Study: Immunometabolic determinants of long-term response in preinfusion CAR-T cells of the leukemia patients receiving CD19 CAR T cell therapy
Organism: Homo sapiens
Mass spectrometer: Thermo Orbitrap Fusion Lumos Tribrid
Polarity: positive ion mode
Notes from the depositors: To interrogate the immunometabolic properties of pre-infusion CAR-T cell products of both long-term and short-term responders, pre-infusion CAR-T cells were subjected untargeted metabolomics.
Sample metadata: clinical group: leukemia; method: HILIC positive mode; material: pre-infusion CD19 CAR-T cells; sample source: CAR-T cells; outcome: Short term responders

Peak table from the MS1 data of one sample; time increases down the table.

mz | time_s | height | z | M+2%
142.1590 | 268 | 6.5e5 | 1 | -
214.2528 | 268 | 6.0e5 | 1 | -
256.2999 | 268 | 5.7e5 | 1 | -
740.5222 | 268 | 1.7e5 | 1 | -
100.1120 | 268 | 1.1e5 | - | -
476.3060 | 268 | 8.8e4 | - | -
83.0603 | 269 | 7.7e5 | - | -
742.5371 | 269 | 2.1e5 | 1 | -
403.4258 | 270 | 7.1e5 | - | -
744.5526 | 270 | 3.2e5 | 1 | -
200.2009 | 270 | 3.2e5 | 1 | 22
184.2060 | 270 | 1.5e5 | - | -
202.2275 | 270 | 2.0e5 | - | -
274.2741 | 271 | 1.8e5 | - | -
114.0661 | 271 | 3.0e5 | - | -
716.5215 | 271 | 9.1e4 | - | -
156.9905 | 271 | 8.5e4 | - | -
718.5375 | 271 | 8.3e4 | - | -
268.1040 | 272 | 5.8e5 | - | -
200.2374 | 272 | 3.3e5 | 1 | -
404.4292 | 272 | 1.9e5 | - | -
369.3476 | 272 | 1.0e5 | - | -
388.2541 | 272 | 9.3e4 | - | -
113.1072 | 273 | 6.3e5 | - | -
118.1226 | 273 | 8.6e4 | - | -
167.1542 | 273 | 8.3e4 | - | -
230.2479 | 273 | 1.4e5 | - | -
131.1622 | 274 | 8.8e5 | - | -
139.1228 | 274 | 5.3e5 | 1 | -
690.4705 | 274 | 1.3e5 | - | -
678.4699 | 275 | 2.9e5 | 1 | 15
223.0827 | 275 | 8.4e4 | - | -
83.0603 | 275 | 7.0e5 | - | -
676.4542 | 275 | 1.8e5 | 1 | -
664.4557 | 276 | 1.6e5 | - | -
612.1826 | 276 | 1.2e5 | - | -
559.9486 | 276 | 8.9e4 | - | -
674.4382 | 276 | 8.1e4 | - | -
445.2895 | 276 | 8.9e4 | - | -
202.0003 | 276 | 8.2e4 | - | -
147.1128 | 277 | 3.8e5 | - | -
224.1758 | 277 | 1.7e5 | - | -
157.1699 | 277 | 1.6e5 | - | -
156.1495 | 277 | 1.5e5 | - | -
239.1288 | 277 | 1.0e5 | - | -
144.1747 | 277 | 8.4e4 | - | -
636.4234 | 277 | 4.0e5 | 1 | -
178.2848 | 277 | 2.5e5 | - | -
277.1910 | 278 | 3.3e5 | - | -
189.1234 | 278 | 1.2e5 | - | -
130.1648 | 278 | 8.8e4 | - | -
218.2114 | 278 | 5.3e5 | - | -
138.0427 | 278 | 1.2e5 | - | -
130.1638 | 278 | 1.1e5 | - | -
489.3151 | 278 | 8.8e4 | - | -
622.4072 | 279 | 2.0e5 | 1 | -
159.0277 | 280 | 2.4e5 | - | -
620.3919 | 280 | 1.2e5 | 1 | -
210.1003 | 280 | 9.9e4 | - | -
306.0053 | 280 | 1.1e5 | - | -
426.3579 | 281 | 1.1e5 | - | -
706.5891 | 281 | 1.5e5 | - | -
594.3766 | 282 | 3.8e5 | 1 | -
608.3914 | 282 | 1.2e5 | - | -
400.3423 | 282 | 4.0e5 | 1 | -
195.0989 | 282 | 2.4e5 | - | -
729.5902 | 282 | 1.3e5 | 1 | -
677.5540 | 282 | 8.9e4 | - | -
717.5903 | 283 | 9.6e4 | - | -
701.5589 | 284 | 7.9e5 | 1 | -
580.3609 | 284 | 3.4e5 | 1 | -
184.0734 | 284 | 3.4e5 | - | -
725.5563 | 284 | 2.0e5 | 1 | -
78.1746 | 284 | 1.5e5 | - | -
638.4392 | 284 | 1.2e5 | - | -
675.5435 | 284 | 7.1e5 | 1 | -
131.1178 | 284 | 4.8e5 | - | -
689.5589 | 284 | 2.9e5 | 1 | -
178.2861 | 284 | 1.5e5 | - | -
301.2851 | 284 | 1.2e5 | - | -
530.2880 | 284 | 9.2e4 | - | -
115.1229 | 285 | 3.1e5 | - | -
125.1073 | 286 | 4.8e5 | - | -
75.0997 | 286 | 4.1e5 | - | -
196.1808 | 286 | 1.7e5 | - | -
179.0353 | 286 | 1.1e5 | - | -
115.1229 | 287 | 3.7e5 | - | -
142.1339 | 288 | 7.0e5 | 1 | 10
422.1956 | 288 | 2.2e5 | - | -
502.2929 | 288 | 2.1e5 | 1 | -
438.2980 | 288 | 9.9e4 | - | -
544.3397 | 288 | 1.1e5 | 1 | -
480.3449 | 288 | 9.0e4 | - | -
154.0443 | 288 | 8.8e4 | - | -
75.0997 | 289 | 5.6e5 | - | -
216.0277 | 289 | 1.8e5 | - | -
169.1335 | 289 | 8.8e4 | - | -
88.1120 | 290 | 1.9e5 | - | -
111.0916 | 291 | 5.3e5 | - | -
157.1335 | 291 | 1.5e5 | - | -
310.1148 | 291 | 9.7e4 | - | -
218.0232 | 291 | 8.4e4 | - | -
178.1227 | 291 | 1.8e5 | - | -
178.2851 | 291 | 1.6e5 | - | -
546.3538 | 291 | 1.1e5 | - | -
522.3553 | 292 | 5.2e5 | 1 | -
466.3290 | 292 | 1.5e5 | - | -
510.3556 | 292 | 1.4e5 | - | -
395.1956 | 293 | 1.2e5 | - | -
520.3394 | 293 | 2.2e5 | 1 | -
302.1752 | 293 | 8.3e4 | - | -
83.0603 | 294 | 6.0e5 | - | -
518.3214 | 294 | 1.1e5 | 1 | -
526.2929 | 294 | 8.8e4 | 1 | -
136.0950 | 294 | 1.6e5 | - | -
625.5191 | 295 | 6.8e5 | 1 | -
653.5503 | 295 | 1.4e5 | 1 | -
651.5345 | 295 | 1.3e5 | 1 | -
482.3607 | 295 | 1.4e5 | - | -
131.1178 | 296 | 5.5e5 | - | -
788.5433 | 296 | 1.5e5 | 1 | -
599.5036 | 296 | 1.4e5 | 1 | -
111.0916 | 297 | 6.6e5 | 1 | -
115.0865 | 297 | 5.0e5 | - | -
146.1540 | 297 | 3.4e5 | - | -
603.5345 | 297 | 2.7e5 | 1 | -
152.0473 | 297 | 2.3e5 | - | -
601.5191 | 297 | 1.8e5 | 1 | -
367.0940 | 297 | 1.6e5 | - | -
401.2071 | 297 | 1.1e5 | - | -
182.1653 | 297 | 2.3e5 | - | -
482.3241 | 298 | 2.4e5 | 1 | -
790.5579 | 298 | 1.7e5 | 1 | -
175.0012 | 298 | 1.1e5 | - | -
652.4176 | 298 | 8.7e4 | - | -
694.4650 | 298 | 1.0e5 | - | -
176.1394 | 298 | 9.6e4 | - | -
125.1073 | 299 | 5.1e5 | - | -
101.1073 | 299 | 4.1e5 | - | -
210.1601 | 299 | 2.2e5 | - | -
267.2068 | 299 | 1.5e5 | - | -
236.1759 | 299 | 1.3e5 | - | -
141.1022 | 300 | 9.6e4 | - | -
83.0603 | 300 | 7.0e5 | - | -
131.1178 | 300 | 6.2e5 | - | -
454.2928 | 300 | 1.3e5 | 1 | -
115.0865 | 301 | 5.7e5 | - | -
666.4338 | 302 | 4.2e5 | 1 | -
184.0026 | 303 | 2.1e5 | - | -
159.9700 | 303 | 1.5e5 | - | -
113.0457 | 303 | 1.3e5 | - | -
166.0862 | 303 | 1.1e5 | - | -
352.2148 | 303 | 8.4e4 | - | -
128.1182 | 303 | 7.9e5 | 1 | -
196.1445 | 303 | 1.9e5 | - | -
262.1915 | 303 | 1.6e5 | - | -
211.1441 | 303 | 8.4e4 | - | -
131.1178 | 304 | 6.7e5 | - | -
129.1022 | 304 | 5.4e5 | - | -
99.0916 | 304 | 2.9e5 | - | -
201.9758 | 304 | 1.6e5 | - | -
182.0319 | 304 | 9.0e4 | - | -
158.0124 | 304 | 4.3e5 | - | -
87.0553 | 304 | 2.6e5 | - | -
200.0231 | 304 | 2.3e5 | - | -
435.1794 | 304 | 1.7e5 | - | -
137.1073 | 304 | 1.3e5 | - | -
154.0863 | 304 | 1.2e5 | - | -
310.1681 | 304 | 9.4e4 | - | -
200.9682 | 304 | 9.4e4 | - | -
137.0589 | 304 | 9.3e4 | - | -
144.1132 | 305 | 7.7e5 | - | -
247.0939 | 305 | 5.9e5 | - | -
392.2464 | 305 | 3.0e5 | - | -
324.1837 | 305 | 1.6e5 | - | -
116.1069 | 305 | 1.4e5 | - | -
177.1387 | 305 | 1.2e5 | - | -
278.1054 | 305 | 1.1e5 | - | -
359.1246 | 305 | 3.6e5 | - | -
131.0815 | 305 | 1.2e5 | - | -
652.4179 | 305 | 1.1e5 | - | -
186.1602 | 305 | 8.3e4 | - | -
83.0603 | 306 | 7.2e5 | - | -
122.0812 | 306 | 4.7e5 | - | -
157.9746 | 306 | 3.5e5 | - | -
202.9941 | 306 | 1.3e5 | - | -
262.0856 | 306 | 1.1e5 | - | -
100.1120 | 306 | 8.5e4 | - | -
337.1427 | 306 | 6.1e5 | 1 | -
186.9932 | 306 | 1.4e5 | - | -
205.0036 | 306 | 9.7e4 | - | -
204.0196 | 306 | 9.1e4 | - | -
71.0603 | 307 | 7.0e5 | - | -
152.0706 | 307 | 3.6e5 | - | -
120.0808 | 307 | 2.5e5 | - | -
165.1386 | 307 | 1.6e5 | - | -
175.9853 | 307 | 1.5e5 | - | -
261.0780 | 307 | 1.4e5 | - | -
386.1242 | 307 | 1.3e5 | - | -
121.0760 | 307 | 1.0e5 | - | -
